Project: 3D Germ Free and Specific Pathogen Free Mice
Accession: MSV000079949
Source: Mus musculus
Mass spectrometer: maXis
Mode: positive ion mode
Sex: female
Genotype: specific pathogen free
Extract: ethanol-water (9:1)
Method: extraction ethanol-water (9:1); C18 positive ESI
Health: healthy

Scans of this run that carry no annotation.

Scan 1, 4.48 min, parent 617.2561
strong (>30%): 617.2563
medium (5-30%): 81.0720 151.0388 197.1264 216.9655 270.1356 283.1716 291.0396 437.1120 502.1885

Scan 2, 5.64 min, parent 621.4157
strong (>30%): 227.1262 621.4195
medium (5-30%): 143.0866 238.1200 299.1454 369.2149 377.1523 423.2013 543.7680 619.3882

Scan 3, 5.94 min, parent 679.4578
strong (>30%): 679.4594
medium (5-30%): 97.0639 136.0723 149.1342 153.0952 184.0721 201.1260 238.1279 439.2084 530.9903

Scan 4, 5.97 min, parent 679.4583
strong (>30%): 679.4575
medium (5-30%): 117.0526 125.1030 136.0770 184.0705 205.0837 379.1318 387.0493 499.3039 557.7073

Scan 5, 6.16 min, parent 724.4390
strong (>30%): 437.1927
medium (5-30%): 220.9864 221.1194 358.1765 371.8441 417.2362 437.2463 438.1963 468.8847 512.1199

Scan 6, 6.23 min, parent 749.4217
strong (>30%): 437.1942 438.1945
medium (5-30%): 198.9527 301.1048 335.2200 439.2018 449.1707 453.1791 613.3583 709.3452

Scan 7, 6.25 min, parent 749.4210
strong (>30%): 437.1926
medium (5-30%): 201.1204 274.1688 301.2740 438.1981 439.1986 521.2695 554.8940 615.3787 646.1498

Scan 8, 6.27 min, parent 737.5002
strong (>30%): 737.5014
medium (5-30%): 84.0774 153.0730 154.9775 191.1353 251.1806 357.1946 437.1887 468.3159 631.4738

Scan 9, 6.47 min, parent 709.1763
strong (>30%): 337.1042
medium (5-30%): 105.0374 115.0802 338.1069 339.1095 395.0607 399.0812 409.0567 411.0652 468.2650

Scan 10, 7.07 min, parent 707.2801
strong (>30%): 155.1015 365.1371 366.1389
medium (5-30%): 80.0549 232.1370 247.1992 322.2711 333.2180 371.1860 705.4309

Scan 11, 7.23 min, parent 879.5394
strong (>30%): 365.1378 366.1404 537.3892
medium (5-30%): 223.1577 367.1388 398.1245 517.4102 534.3030 538.3915 713.7949

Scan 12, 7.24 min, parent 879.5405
strong (>30%): 365.1356 537.3896
medium (5-30%): 185.0752 363.2884 366.1402 367.1397 403.2137 538.2094 538.3975 539.4103

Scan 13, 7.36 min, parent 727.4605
strong (>30%): 727.4589
medium (5-30%): 105.0760 201.1373 241.0956 292.1049 319.1915 323.2208 325.2324 339.2884 350.8777

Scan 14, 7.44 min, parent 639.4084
strong (>30%): 639.4067
medium (5-30%): 189.1238 227.1286 290.9342 351.0269 359.2909 479.3374 533.3019 603.3083 614.3835

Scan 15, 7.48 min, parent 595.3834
strong (>30%): 595.3779
medium (5-30%): 89.0578 155.1041 245.0692 274.1494 288.8631 301.1383 317.2057 320.2405 451.1032

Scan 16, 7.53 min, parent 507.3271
strong (>30%): 507.3278
medium (5-30%): 135.1210 177.1094 200.0958 307.2346 316.1944 328.2186 372.1751 440.9854 505.3632

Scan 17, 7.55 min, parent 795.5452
strong (>30%): 795.5423
medium (5-30%): 167.8221 168.1957 274.1559 372.1779 390.2709 499.7175 537.3945 606.5502 627.8440

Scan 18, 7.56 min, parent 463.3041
strong (>30%): 463.3050
medium (5-30%): 110.0714 154.9507 172.1136 226.2090 338.1810 351.2656 371.3041 461.3313 461.6772

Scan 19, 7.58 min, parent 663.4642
strong (>30%): 663.4650
medium (5-30%): 99.1174 129.0513 209.1116 289.2178 375.2444 455.2713 481.0669 507.3270 660.4579

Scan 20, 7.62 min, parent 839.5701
strong (>30%): 839.5708
medium (5-30%): 133.0909 171.1190 191.1524 405.3085 413.2145 537.3867 538.3936 539.3860 655.5618

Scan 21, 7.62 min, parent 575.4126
strong (>30%): 575.4111
medium (5-30%): 156.0936 191.0260 201.1068 223.1462 227.1293 292.0614 295.1849 573.2979 573.3867

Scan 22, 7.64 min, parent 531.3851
strong (>30%): 531.3853
medium (5-30%): 123.1365 166.7988 173.0930 217.1910 275.1938 310.3647 401.1371 423.9877 529.3543

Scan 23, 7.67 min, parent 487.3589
strong (>30%): 487.3606
medium (5-30%): 73.9030 146.1057 171.9648 226.1042 243.1837 317.2060 371.1774 425.3349 481.2541

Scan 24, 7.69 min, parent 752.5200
strong (>30%): 752.5172
medium (5-30%): 153.0927 179.1148 211.1062 319.1311 340.2211 367.3267 443.1707 609.3281 750.4391

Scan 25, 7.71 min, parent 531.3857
strong (>30%): 531.3864
medium (5-30%): 113.0971 143.0173 174.1274 233.0677 263.3083 303.1419 365.1929 475.3029 520.2039

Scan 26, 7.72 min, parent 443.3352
strong (>30%): 443.3326
medium (5-30%): 121.0673 142.9457 169.1017 208.1325 213.1292 237.1337 259.2437 359.2533 385.7170

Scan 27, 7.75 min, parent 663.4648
strong (>30%): 663.4661
medium (5-30%): 366.3005
weak (<5%): 97.0307 175.1441 177.1094 189.0965 247.2115 284.7726 321.2334 591.3280

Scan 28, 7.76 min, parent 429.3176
strong (>30%): 429.3177
medium (5-30%): 89.0578 111.1166 135.1141 153.0240 192.0602 193.1140 302.9396 324.3273 389.2582

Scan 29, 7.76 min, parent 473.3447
strong (>30%): 473.3445
medium (5-30%): 195.0775 201.1008 204.8931 253.1065 271.0641 342.9696 391.1627 423.1609 425.2654

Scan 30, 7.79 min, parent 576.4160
strong (>30%): 576.4167
medium (5-30%): 301.1361 321.2477 367.2737 371.8977 394.2983 395.3015 491.2789 555.8780 573.9921
